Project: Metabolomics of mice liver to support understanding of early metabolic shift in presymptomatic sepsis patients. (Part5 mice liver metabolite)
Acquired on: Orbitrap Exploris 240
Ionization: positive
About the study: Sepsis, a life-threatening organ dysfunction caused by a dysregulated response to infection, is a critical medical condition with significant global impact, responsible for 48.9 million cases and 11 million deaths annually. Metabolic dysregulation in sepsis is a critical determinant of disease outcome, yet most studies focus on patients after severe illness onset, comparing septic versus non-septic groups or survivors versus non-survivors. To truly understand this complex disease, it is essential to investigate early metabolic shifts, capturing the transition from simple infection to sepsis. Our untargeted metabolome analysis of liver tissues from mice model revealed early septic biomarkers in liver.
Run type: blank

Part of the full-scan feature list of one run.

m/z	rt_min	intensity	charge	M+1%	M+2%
327.253	8.54	1.1e5	-	-	-
115.075	8.54	1.0e5	-	-	-
185.154	8.54	7.8e4	-	-	-
241.179	8.54	7.2e4	-	-	-
309.242	8.54	7.2e4	-	-	-
369.384	8.54	6.9e4	-	-	-
187.133	8.54	6.3e4	-	-	-
594.396	8.55	1.8e5	-	-	-
253.215	8.56	1.8e5	-	-	-
581.356	8.56	1.1e5	2	78	-
219.195	8.56	8.4e4	-	-	-
163.148	8.56	7.1e4	-	-	-
127.075	8.56	5.6e4	-	-	-
559.342	8.57	1.2e5	-	-	-
339.217	8.57	1.2e5	-	-	-
468.390	8.57	7.1e4	-	-	-
230.183	8.57	6.5e4	-	-	-
316.321	8.58	1.2e5	-	-	-
537.330	8.58	1.2e5	-	-	-
603.370	8.58	7.4e4	-	-	-
143.107	8.58	6.9e4	-	-	-
172.170	8.59	7.2e4	-	-	-
447.283	8.59	6.6e4	-	-	-
376.342	8.59	5.7e4	-	-	-
258.215	8.59	5.4e4	-	-	-
188.128	8.60	9.4e4	-	-	-
87.085	8.60	8.5e4	-	-	-
245.051	8.60	5.2e4	-	-	-
704.009	8.62	1.1e5	-	-	-
557.349	8.62	1.0e5	-	-	-
488.158	8.62	7.7e4	-	-	-
748.442	8.62	6.9e4	-	-	-
98.096	8.63	1.1e5	-	-	-
279.195	8.63	1.1e5	-	-	-
366.865	8.63	1.0e5	-	-	-
143.070	8.63	7.7e4	-	-	-
96.044	8.63	7.3e4	-	-	-
287.269	8.63	6.4e4	-	-	-
247.167	8.64	1.7e5	-	-	-
285.298	8.64	7.5e4	-	-	-
193.143	8.64	7.2e4	-	-	-
98.079	8.64	6.7e4	-	-	-
70.073	8.64	6.1e4	-	-	-
337.246	8.65	1.7e5	-	-	-
255.123	8.65	1.5e5	-	-	-
89.071	8.65	7.7e4	-	-	-
600.698	8.65	7.2e4	-	-	-
213.160	8.65	7.1e4	-	-	-
403.233	8.65	6.8e4	-	-	-
507.794	8.65	5.7e4	-	-	-
101.060	8.66	2.8e5	-	-	-
87.084	8.66	2.2e5	-	-	-
685.436	8.66	1.5e5	-	-	-
233.190	8.66	1.3e5	-	-	-
133.050	8.66	1.1e5	-	-	-
144.066	8.66	8.5e4	-	-	-
103.050	8.66	7.1e4	-	-	-
316.321	8.67	2.1e5	-	-	-
323.221	8.67	1.3e5	-	-	-
125.032	8.67	1.0e5	-	-	-
288.290	8.67	6.1e4	-	-	-
587.367	8.68	7.3e4	-	-	-
109.065	8.68	7.3e4	-	-	-
201.149	8.68	6.2e4	-	-	-
297.242	8.69	4.2e5	-	-	-
315.253	8.69	3.8e5	-	-	-
163.148	8.69	1.2e5	-	-	-
168.919	8.69	1.1e5	-	-	-
99.080	8.69	9.8e4	-	-	-
298.208	8.69	9.7e4	-	-	-
70.065	8.69	8.8e4	-	-	-
368.425	8.69	8.8e4	-	-	-
469.329	8.69	6.8e4	-	-	-
341.244	8.69	6.0e4	-	-	-
181.159	8.70	2.1e5	-	-	-
200.128	8.70	8.7e4	-	-	-
512.795	8.70	7.6e4	-	-	-
446.802	8.70	6.4e4	-	-	-
323.916	8.70	5.7e4	-	-	-
313.330	8.71	8.3e4	-	-	-
199.133	8.71	5.7e4	-	-	-
219.174	8.73	2.9e5	-	-	-
245.100	8.73	1.9e5	-	-	-
221.190	8.73	1.3e5	-	-	-
330.300	8.73	9.6e4	-	-	-
387.215	8.73	6.8e4	-	-	-
686.440	8.73	5.8e4	-	-	-
186.185	8.74	2.1e5	-	-	-
288.253	8.74	1.5e5	-	-	-
704.010	8.74	7.2e4	-	-	-
553.408	8.75	1.4e5	-	-	-
119.085	8.75	9.4e4	-	-	-
279.204	8.76	4.1e5	-	-	-
177.127	8.76	3.0e5	-	-	-
211.109	8.76	2.9e5	-	-	-
163.075	8.76	2.8e5	-	-	-
98.984	8.76	2.8e5	-	-	-
155.047	8.76	1.4e5	-	-	-
343.154	8.76	1.3e5	-	-	-
477.301	8.76	9.4e4	-	-	-
